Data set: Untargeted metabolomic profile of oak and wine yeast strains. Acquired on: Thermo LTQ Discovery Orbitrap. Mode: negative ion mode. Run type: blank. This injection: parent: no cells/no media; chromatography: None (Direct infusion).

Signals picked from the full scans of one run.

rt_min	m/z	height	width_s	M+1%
0.57	656.080	2.8e5	2	150
0.57	656.602	2.4e5	4	-
0.57	164.106	8.6e4	8	-
0.57	72.945	5.8e4	8	-
0.57	192.995	3.7e4	8	-
0.57	78.967	3.3e4	5	-
0.57	139.008	2.8e4	4	-
0.58	656.780	1.7e5	4	-
0.58	164.109	1.0e5	3	-
0.58	164.083	7.5e4	8	-
0.58	656.877	5.6e4	3	-
0.59	656.521	5.6e5	6	-
0.59	164.122	8.6e4	4	-
0.59	164.144	6.6e4	8	-
0.59	326.537	2.1e5	7	-
0.59	485.728	4.7e4	4	-
0.60	656.159	2.9e5	4	-
0.60	326.544	2.2e5	5	-
0.60	164.030	8.1e4	3	-
0.60	72.916	5.0e4	4	-
0.61	656.379	3.7e5	6	-
0.61	656.256	3.5e5	5	68
0.61	164.056	1.1e5	7	-
0.61	164.090	7.7e4	3	-
0.61	269.249	4.5e4	12	-
0.61	225.008	3.6e4	9	-
0.61	309.192	2.6e4	4	-
0.62	164.129	1.1e5	5	-
0.62	164.168	1.1e5	3	-
0.62	164.185	7.9e4	2	-
0.62	326.552	5.3e4	5	-
0.62	72.972	4.7e4	9	-
0.62	316.878	3.9e4	13	-
0.62	206.912	3.5e4	6	-
0.63	656.236	3.9e5	4	-
0.63	164.072	1.2e5	11	-
0.63	656.901	1.1e5	6	-
0.63	72.920	8.6e4	4	-
0.63	72.940	5.0e4	9	-
0.63	420.856	3.9e4	25	-
0.63	198.955	3.7e4	5	-
0.63	164.149	1.1e5	6	-
0.63	72.954	8.5e4	10	-
0.63	164.113	6.9e4	9	-
0.64	656.290	3.6e5	4	-
0.64	655.919	1.4e5	2	68
0.64	164.006	6.6e4	3	-
0.64	192.904	2.6e4	2	-
0.64	570.772	2.6e4	4	-
0.65	656.450	2.0e5	4	-
0.65	164.144	9.2e4	3	-
0.65	164.204	6.0e4	3	-
0.65	914.713	4.6e4	3	-
0.65	72.973	4.5e4	3	-
0.66	656.729	1.8e5	6	-
0.66	656.992	1.2e5	5	-
0.66	657.118	8.2e4	2	-
0.66	87.600	3.1e4	16	-
0.66	321.060	2.6e4	2	-
0.67	656.217	3.7e5	2	-
0.67	72.894	5.0e4	4	-
0.68	326.557	5.5e4	4	-
0.68	282.253	2.6e4	6	-
0.68	655.809	2.5e5	2	-
0.68	656.069	2.4e5	3	-
0.68	655.901	2.2e5	3	-
0.68	163.985	1.0e5	4	-
0.68	72.885	6.1e4	3	-
0.68	72.885	5.0e4	6	-
0.69	164.085	1.1e5	2	-
0.70	59.051	1.0e5	25	-
0.70	326.500	6.4e4	5	-
0.70	163.981	3.8e4	5	-
0.70	294.184	3.6e4	3	-
0.71	656.173	3.0e5	5	-
0.71	655.734	1.6e5	2	-
0.71	655.991	1.2e5	6	-
0.71	655.847	1.1e5	3	-
0.72	72.890	4.7e4	5	-
0.72	299.202	3.9e4	4	-
0.72	258.894	3.1e4	4	-
0.74	72.945	7.8e4	3	-
